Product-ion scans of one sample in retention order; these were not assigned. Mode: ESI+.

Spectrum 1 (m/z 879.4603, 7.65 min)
strong (>30%): 657.5817 772.6196 798.6116 879.4644
medium (5-30%): 184.0727 631.5642 685.4335 762.5992 798.5356 819.5486

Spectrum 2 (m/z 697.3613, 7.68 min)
strong (>30%): 339.2900 387.2894 651.5364 669.5469 686.4384 686.5702 697.3646
medium (5-30%): 313.2527 641.5115
weak (<5%): 295.2428

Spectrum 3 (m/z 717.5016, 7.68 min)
strong (>30%): 651.5350 669.5442 686.4446 686.5693 697.3653 717.4971
medium (5-30%): 59.0636 339.2906 387.2906 657.4728

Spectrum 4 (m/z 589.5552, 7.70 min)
strong (>30%): 264.2674 562.5548 580.5406 589.5513
medium (5-30%): 282.2793 298.3123 307.2971
weak (<5%): 252.2747 278.2980 571.5359

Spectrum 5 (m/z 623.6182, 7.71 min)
strong (>30%): 562.5611 563.5040 589.5511 598.5403 623.6205
medium (5-30%): 264.2671 299.2576 313.2743 325.2774 339.2898

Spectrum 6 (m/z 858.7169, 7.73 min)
strong (>30%): 184.0735 813.6812
medium (5-30%): 795.6758 858.7161

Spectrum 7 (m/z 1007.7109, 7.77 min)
strong (>30%): 813.6832
medium (5-30%): 184.0726 787.6675 981.7045 1007.7208
weak (<5%): 787.5964

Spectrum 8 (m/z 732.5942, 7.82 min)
strong (>30%): 184.0726 589.5186 591.5694
medium (5-30%): 327.2897 337.2740 339.2891 340.2918 341.2967 393.2954 624.5590

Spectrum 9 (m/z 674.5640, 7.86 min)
strong (>30%): 313.2729 389.3060 627.5309 645.5444 662.5737
medium (5-30%): 339.2881 363.2897 592.5004 657.5449 674.5721

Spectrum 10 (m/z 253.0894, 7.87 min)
strong (>30%): 59.0633 116.9678 195.0357
medium (5-30%): 217.0167 253.0893

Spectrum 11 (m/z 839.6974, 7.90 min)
strong (>30%): 184.0724 816.6494 839.6858
weak (<5%): 780.5639

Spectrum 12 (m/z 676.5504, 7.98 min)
strong (>30%): 380.2867 576.5051 653.5553 676.5467
medium (5-30%): 355.2839 356.2872 379.2840 381.3024 382.3030 548.4764

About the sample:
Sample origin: Rattus norvegicus
Preparation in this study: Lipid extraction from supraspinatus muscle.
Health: rotator cuff tear
Material: supraspinatus muscle
Setting: right shoulder
Time: 60 days after surgery
Dataset: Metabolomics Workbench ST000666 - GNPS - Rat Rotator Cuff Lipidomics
